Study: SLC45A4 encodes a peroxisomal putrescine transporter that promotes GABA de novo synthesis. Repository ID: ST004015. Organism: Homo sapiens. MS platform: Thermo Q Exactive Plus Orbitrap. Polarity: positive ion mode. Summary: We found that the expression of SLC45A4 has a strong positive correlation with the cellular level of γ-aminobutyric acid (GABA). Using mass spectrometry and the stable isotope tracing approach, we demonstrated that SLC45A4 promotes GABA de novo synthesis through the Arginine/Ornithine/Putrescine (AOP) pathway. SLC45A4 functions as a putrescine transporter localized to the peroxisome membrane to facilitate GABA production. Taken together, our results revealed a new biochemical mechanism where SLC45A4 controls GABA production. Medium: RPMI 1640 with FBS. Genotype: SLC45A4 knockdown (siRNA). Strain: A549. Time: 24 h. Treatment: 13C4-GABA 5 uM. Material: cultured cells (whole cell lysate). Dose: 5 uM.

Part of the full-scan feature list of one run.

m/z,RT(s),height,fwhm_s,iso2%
181.133,304,3.3e4,154,-
229.068,304,3.3e4,86,-
243.083,304,3.3e4,122,-
331.002,304,3.1e4,58,-
319.085,304,3.1e4,15,-
336.310,304,5.9e4,46,-
252.144,304,3.6e4,203,-
296.170,304,3.4e4,30,-
324.201,304,3.2e4,106,-
140.076,304,3.2e4,10,-
156.093,305,1.3e5,14,-
118.065,305,4.9e4,134,-
125.076,305,3.8e4,15,-
110.088,305,2.1e5,19,-
273.253,305,6.8e4,64,-
237.082,305,3.2e4,13,-
448.290,305,3.1e4,48,-
214.180,306,3.0e4,85,-
322.258,306,3.1e4,97,-
134.117,306,1.9e5,19,-
164.079,307,6.6e4,202,-
352.305,307,4.1e4,194,-
322.059,307,3.5e4,20,-
128.098,307,3.5e4,19,-
280.175,307,3.2e4,113,-
202.013,307,3.0e4,16,-
112.157,307,2.1e5,10,-
333.152,307,5.4e4,134,-
267.171,307,3.7e4,135,-
114.161,307,3.0e4,6,-
218.154,308,3.4e4,178,-
266.196,308,3.1e4,126,-
105.111,309,1.4e5,9,-
244.263,309,3.3e4,104,-
380.253,309,4.7e4,52,-
185.080,310,3.5e4,50,-
162.907,310,5.7e4,34,-
296.243,311,5.9e4,34,-
219.174,312,9.7e4,112,-
309.282,312,3.2e4,105,-
107.967,312,1.5e5,40,-
172.133,314,4.2e4,169,-
246.094,314,2.4e5,8,-
444.379,314,1.4e5,21,-
286.248,314,4.1e4,25,-
186.185,315,3.2e4,100,-
322.080,315,5.0e4,11,-
199.170,315,3.8e4,220,-
249.169,315,3.4e4,34,-
237.169,315,3.1e4,20,-
176.139,316,2.0e5,10,-
191.128,316,5.2e4,204,-
200.201,316,1.7e5,109,-
186.149,316,3.0e4,121,-
237.196,317,3.3e4,39,-
238.201,317,1.9e5,106,-
230.247,317,7.9e4,19,-
193.002,317,6.3e4,10,-
194.146,317,5.6e4,151,-
273.167,318,4.9e4,67,-
167.106,318,4.4e4,55,-
182.138,318,3.2e4,16,-
165.112,318,5.9e4,104,-
162.076,318,3.9e4,13,-
179.128,318,3.7e4,182,-
169.133,319,4.1e4,153,-
144.175,319,3.7e4,12,-
172.097,320,5.4e4,173,-
174.185,320,3.2e4,4,-
227.175,320,3.1e4,11,-
156.138,320,1.5e5,9,-
157.083,320,4.8e4,13,-
168.102,320,5.4e4,135,-
200.128,321,6.1e4,147,-
156.102,321,5.1e4,234,-
144.102,321,3.2e4,28,-
302.243,321,5.4e4,7,-
158.117,322,3.1e4,37,-
432.280,323,3.2e4,8,-
419.274,323,2.6e5,23,-
279.919,323,5.0e4,102,-
388.253,323,3.9e4,14,-
449.336,323,3.6e4,32,-
373.175,323,3.1e4,32,-
401.206,323,7.9e4,29,-
180.109,323,3.4e4,18,-
153.091,323,3.0e4,18,-
240.180,324,1.8e5,80,-
166.107,324,1.0e5,12,-
420.278,324,6.3e4,20,-
335.181,324,3.7e4,27,-
325.143,324,3.5e4,213,-
114.161,325,5.7e4,4,-
119.126,325,3.6e4,52,-
265.955,325,8.0e4,61,-
382.968,325,3.6e4,57,-
157.170,326,5.1e4,8,-
247.003,326,1.2e5,27,-
133.086,327,4.0e4,211,-
344.983,327,3.0e4,21,-
341.941,327,3.1e4,22,-
201.002,327,3.0e4,5,-
88.087,327,3.3e4,5,-
302.031,328,3.5e4,10,-
309.137,328,1.1e5,6,-
136.076,328,7.2e4,12,-
280.049,328,6.1e4,11,-
282.932,328,4.4e4,61,-
90.092,329,1.3e5,53,-
103.087,330,3.2e4,22,-
173.078,330,1.4e5,27,-
201.002,331,3.8e4,4,-
148.039,331,3.7e4,15,-
178.122,331,7.0e4,111,-
254.996,332,3.8e4,26,-
203.995,333,7.4e4,78,-
213.970,333,4.2e4,26,-
125.071,333,7.6e4,162,-
214.987,334,9.8e4,7,-
265.176,334,7.1e4,12,-
280.979,334,4.3e4,22,-
205.993,334,3.8e4,76,-
301.949,334,3.6e4,24,-
184.056,334,3.1e4,45,-
174.112,334,3.1e4,23,-
322.989,335,1.1e5,23,-
198.989,335,1.0e5,26,-
297.006,335,8.8e4,26,-
240.002,335,8.7e4,17,-
178.035,335,3.6e4,225,-
322.005,335,4.4e4,26,-
132.089,335,3.1e4,110,-
283.992,335,3.0e4,14,-
338.967,335,2.6e5,23,-
104.993,335,2.0e5,62,-
420.970,335,7.8e4,23,-
404.992,335,5.5e4,21,-
301.983,335,3.1e4,10,-
255.980,336,1.5e5,25,-
364.016,336,8.4e4,19,-
223.008,336,7.6e4,41,-
139.018,336,7.1e4,43,-
496.956,336,5.9e4,15,-
283.008,336,4.3e4,24,-
342.975,336,4.1e4,26,-
240.999,336,3.6e4,20,-
300.023,336,3.1e4,12,-
339.017,336,2.3e5,18,-
154.005,336,1.1e5,50,-
223.058,336,8.3e4,44,-
455.979,336,6.2e4,13,-
90.055,336,5.3e4,76,-
165.001,336,4.6e4,24,-
237.944,336,4.5e4,47,-
120.102,336,4.3e4,45,-
283.026,336,3.2e4,13,-
379.993,337,9.5e4,19,-
197.992,337,5.9e4,26,-
183.032,337,5.6e4,50,-
480.978,337,5.4e4,16,-
358.011,337,4.5e4,11,-
166.048,337,3.2e4,4,-
339.970,337,3.1e4,15,-
397.991,337,3.0e4,12,-
199.039,337,2.3e5,42,-
323.039,337,2.0e5,33,-
208.990,337,1.8e5,42,-
299.970,337,1.4e5,21,-
143.994,337,1.3e5,48,-
182.026,337,1.1e5,49,-
256.964,337,9.3e4,31,-
440.002,337,7.1e4,12,-
143.035,337,3.8e4,30,-
398.976,337,3.3e4,12,-
325.019,337,7.3e4,19,-
97.992,337,5.8e4,38,-
326.998,337,3.6e4,11,-
206.027,338,2.6e5,41,-
281.029,338,1.7e5,20,-
280.953,338,7.8e4,113,-
307.062,338,4.7e4,30,-
116.986,338,4.2e4,35,-
296.957,338,3.5e4,21,-
207.078,338,3.5e4,32,-
142.035,338,2.0e5,42,-
239.018,338,1.4e5,25,-
183.024,338,1.1e5,50,-
177.007,338,7.8e4,31,-
324.041,338,4.1e4,16,-
265.051,338,4.1e4,14,-
248.169,338,3.7e4,39,-
96.129,338,3.1e4,4,-
214.953,338,3.1e4,16,-
282.013,338,1.5e5,36,-
208.024,338,4.0e4,25,-
162.128,338,3.4e4,6,-
201.026,339,2.5e5,42,-
340.996,339,1.0e5,20,-
298.994,339,5.0e4,15,-
138.068,339,4.9e4,5,-
223.041,339,3.5e4,16,-
163.135,339,2.5e5,6,-
247.166,339,2.4e5,146,-
112.979,339,5.1e4,51,-
237.978,339,3.0e4,17,-
159.015,339,4.6e4,38,-
242.052,340,1.6e5,42,-
202.056,340,1.4e5,33,-
229.154,340,4.1e4,8,-
414.953,340,3.3e4,14,-
119.090,340,8.3e4,10,-
225.196,340,3.0e4,8,-
201.002,340,3.7e4,3,-
72.081,341,9.6e4,15,-
143.081,342,4.0e4,237,-
80.050,343,3.1e4,119,-
120.056,343,3.7e4,219,-
224.128,343,3.3e4,44,-
92.071,344,8.9e4,40,-
241.154,344,5.7e4,8,-
327.974,344,4.8e4,16,-
207.028,344,4.8e4,19,-
248.017,344,4.6e4,12,-
146.081,344,4.5e4,58,-
332.005,344,3.4e4,5,-
169.986,345,1.8e5,13,-
229.994,345,9.8e4,14,-
412.000,345,4.0e4,9,-
152.070,345,3.0e4,38,-
235.012,345,3.0e4,14,-
310.965,345,1.5e5,9,-
189.018,345,1.2e5,14,-
362.984,345,7.5e4,15,-
128.026,345,6.4e4,10,-
427.977,345,4.8e4,9,-
364.963,345,4.2e4,14,-
144.102,345,3.8e4,20,-
147.162,345,3.2e4,10,-
231.044,345,3.1e4,9,-
435.979,346,5.2e4,6,-
295.000,346,4.2e4,8,-
334.037,346,3.9e4,9,-
320.973,346,3.0e4,11,-
265.016,346,1.4e5,11,-
286.998,346,1.1e5,14,-
288.983,346,8.3e4,9,-
232.041,346,4.4e4,12,-
253.032,346,3.5e4,6,-
263.994,346,3.4e4,7,-
349.003,346,3.1e4,8,-
413.997,346,1.6e5,6,-
314.032,346,9.9e4,9,-
127.021,346,8.1e4,9,-
398.032,346,6.5e4,7,-
253.066,346,3.7e4,13,-
269.044,347,7.4e4,11,-
376.050,347,5.0e4,6,-
168.154,347,4.5e4,6,-
199.164,347,4.3e4,6,-
127.019,347,4.1e4,11,-
270.010,347,4.0e4,5,-
289.972,347,3.7e4,14,-
101.071,347,1.0e5,42,-
249.038,347,7.3e4,12,-
108.012,347,5.2e4,9,-
304.996,347,5.0e4,15,-
398.020,347,4.8e4,7,-
149.013,347,3.0e4,31,-
175.119,347,3.0e4,5,-
115.087,347,7.7e4,264,-
294.987,347,4.9e4,8,-
171.080,347,3.2e4,9,-
273.189,348,4.8e4,237,-
164.128,348,4.1e4,12,-
245.971,349,1.9e5,14,-
74.061,349,7.4e4,156,-
403.960,349,5.7e4,15,-
275.072,349,3.1e4,3,-
324.216,349,3.0e4,19,-
347.006,350,8.7e4,14,-
207.993,350,3.5e4,39,-
163.968,350,1.1e5,38,-
387.983,350,5.2e4,15,-
271.020,350,3.1e4,9,-
139.050,351,7.5e4,42,-
205.998,351,4.9e4,37,-
206.991,351,2.6e5,43,-
202.027,351,3.8e4,32,-
324.274,351,3.4e4,10,-
88.051,352,3.2e4,33,-
134.081,352,4.8e4,66,-
188.092,352,3.6e4,166,-
173.128,352,3.6e4,49,-
240.999,352,3.5e4,12,-
324.216,352,3.0e4,8,-
183.061,353,1.4e5,38,-
168.052,353,8.4e4,38,-
208.075,353,5.1e4,37,-
325.037,353,3.0e4,3,-
167.670,353,4.4e4,23,-
225.196,353,3.3e4,14,-
379.993,353,7.9e4,7,-
420.970,353,4.6e4,9,-
273.253,353,3.4e4,27,-
280.979,353,3.1e4,5,-
144.032,354,3.9e4,33,-
404.992,354,3.5e4,7,-
213.970,354,3.4e4,8,-
208.024,354,3.2e4,11,-
265.051,354,3.6e4,13,-
282.030,354,3.0e4,3,-
186.043,354,1.4e5,36,-
322.989,354,9.1e4,11,-
226.072,354,7.7e4,34,-
496.956,354,4.9e4,7,-
480.978,354,4.3e4,9,-
455.979,354,3.7e4,9,-
322.005,354,3.6e4,6,-
260.044,355,1.7e5,36,-
364.016,355,6.9e4,10,-
275.098,355,5.3e4,7,-
102.055,355,4.9e4,67,-
244.066,355,3.8e4,14,-
329.243,355,3.1e4,18,-
283.008,355,3.7e4,9,-
368.263,355,3.5e4,16,-
282.932,355,3.2e4,12,-
239.977,355,3.0e4,2,-
230.186,355,7.8e4,8,-
159.970,355,6.3e4,41,-
218.094,355,4.1e4,4,-
76.076,355,3.3e4,22,-
234.071,356,1.0e5,7,-
204.015,356,9.5e4,37,-
132.065,356,4.4e4,77,-
227.069,356,1.0e5,38,-
245.042,356,5.1e4,36,-
91.052,356,3.3e4,7,-
166.054,356,2.8e5,44,-
158.996,356,2.2e5,40,-
180.995,356,4.5e4,36,-
185.049,356,3.9e4,12,-
182.992,356,3.0e4,4,-
219.017,357,6.3e4,37,-
127.123,357,4.1e4,34,-
141.983,357,3.5e4,37,-
147.121,357,3.4e4,8,-
155.154,357,3.2e4,8,-
137.101,357,2.2e5,10,-
202.994,357,1.1e5,49,-
125.025,357,5.8e4,41,-
143.118,357,3.3e4,2,-
176.996,357,8.8e4,38,-
99.092,357,4.9e4,49,-
117.087,357,3.7e4,32,-
83.050,357,3.2e4,51,-
208.154,357,3.1e4,2,-
185.045,358,1.1e5,34,-
119.077,358,9.8e4,9,-
118.093,358,8.0e4,11,-
202.000,358,4.4e4,38,-
90.099,358,1.6e5,10,-
157.974,358,1.6e5,41,-
139.988,358,9.0e4,41,-
131.082,358,4.9e4,16,-
141.998,358,4.4e4,46,-
324.041,358,3.8e4,14,-
111.056,358,3.4e4,204,-
255.065,358,1.3e5,8,-
163.133,358,9.4e4,47,-
271.199,358,6.4e4,6,-
222.112,358,5.6e4,38,-
274.059,358,3.7e4,3,-
206.102,359,7.1e4,7,-
114.055,359,3.8e4,11,-
97.076,359,3.3e4,14,-
132.089,359,3.0e4,14,-
214.038,359,1.8e5,8,-
158.972,359,9.2e4,37,-
170.154,359,8.2e4,8,-
100.087,359,7.7e4,69,-
136.154,359,6.1e4,10,-
198.061,359,5.0e4,8,-
167.142,359,4.9e4,7,-
166.048,359,3.2e4,7,-
263.106,359,1.9e5,8,-
200.004,359,1.4e5,43,-
247.128,359,7.5e4,7,-
201.002,359,5.2e4,11,-
472.072,359,4.9e4,9,-
291.252,359,4.3e4,7,-
140.107,359,3.5e4,5,-
300.234,359,3.5e4,2,-
234.169,359,3.4e4,6,-
199.169,359,3.4e4,11,-
169.133,359,3.3e4,7,-
257.099,359,3.2e4,5,-
80.050,359,3.1e4,19,-
87.056,360,6.9e4,261,-
239.087,360,6.0e4,8,-
